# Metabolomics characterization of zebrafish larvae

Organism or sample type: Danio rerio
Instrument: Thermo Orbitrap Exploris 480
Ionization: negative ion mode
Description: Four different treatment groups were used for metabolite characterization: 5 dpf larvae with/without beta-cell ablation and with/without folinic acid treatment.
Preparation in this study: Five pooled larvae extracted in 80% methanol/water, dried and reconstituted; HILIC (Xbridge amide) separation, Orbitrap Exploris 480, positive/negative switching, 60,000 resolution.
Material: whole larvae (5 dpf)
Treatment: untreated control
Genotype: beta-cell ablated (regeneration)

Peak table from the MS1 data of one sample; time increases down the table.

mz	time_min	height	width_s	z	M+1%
299.186	2.08	6.9e4	5	-	-
181.992	2.08	6.3e4	6	-	-
302.107	2.09	5.9e5	6	-	-
372.185	2.09	4.8e5	8	1	34
272.096	2.09	4.8e5	6	-	-
370.169	2.09	4.6e5	6	1	26
273.186	2.09	3.7e5	6	1	27
362.090	2.09	3.4e5	6	-	-
232.051	2.09	2.5e5	6	-	-
416.175	2.09	2.3e5	7	-	-
361.588	2.09	2.3e5	6	-	-
271.101	2.09	2.1e5	6	-	-
255.033	2.09	2.1e5	6	-	-
326.122	2.09	1.7e5	5	-	-
284.096	2.09	1.4e5	6	-	-
517.308	2.09	1.2e5	7	-	-
501.035	2.09	1.1e5	4	-	-
832.608	2.09	1.0e5	17	-	-
469.245	2.09	9.6e4	6	-	-
161.022	2.09	7.6e4	20	-	-
346.911	2.09	6.7e4	6	-	-
318.001	2.09	6.6e4	5	-	-
667.087	2.09	6.4e4	8	-	-
114.020	2.09	6.1e4	6	-	-
442.227	2.10	3.3e5	9	1	28
288.055	2.10	1.1e5	4	-	-
162.023	2.10	7.0e4	7	-	-
343.158	2.11	6.4e5	7	-	-
137.024	2.11	5.6e5	6	-	-
474.217	2.11	1.7e5	6	-	-
296.119	2.11	1.4e5	4	-	-
241.087	2.11	1.2e5	4	-	-
165.022	2.11	1.1e5	20	-	-
232.547	2.11	1.0e5	8	-	-
446.258	2.11	9.6e4	10	-	-
797.560	2.11	6.8e4	6	-	-
374.037	2.11	6.5e4	4	-	-
248.060	2.11	6.1e4	21	-	-
346.169	2.12	6.6e5	10	1	15
364.216	2.12	6.5e5	6	1	21
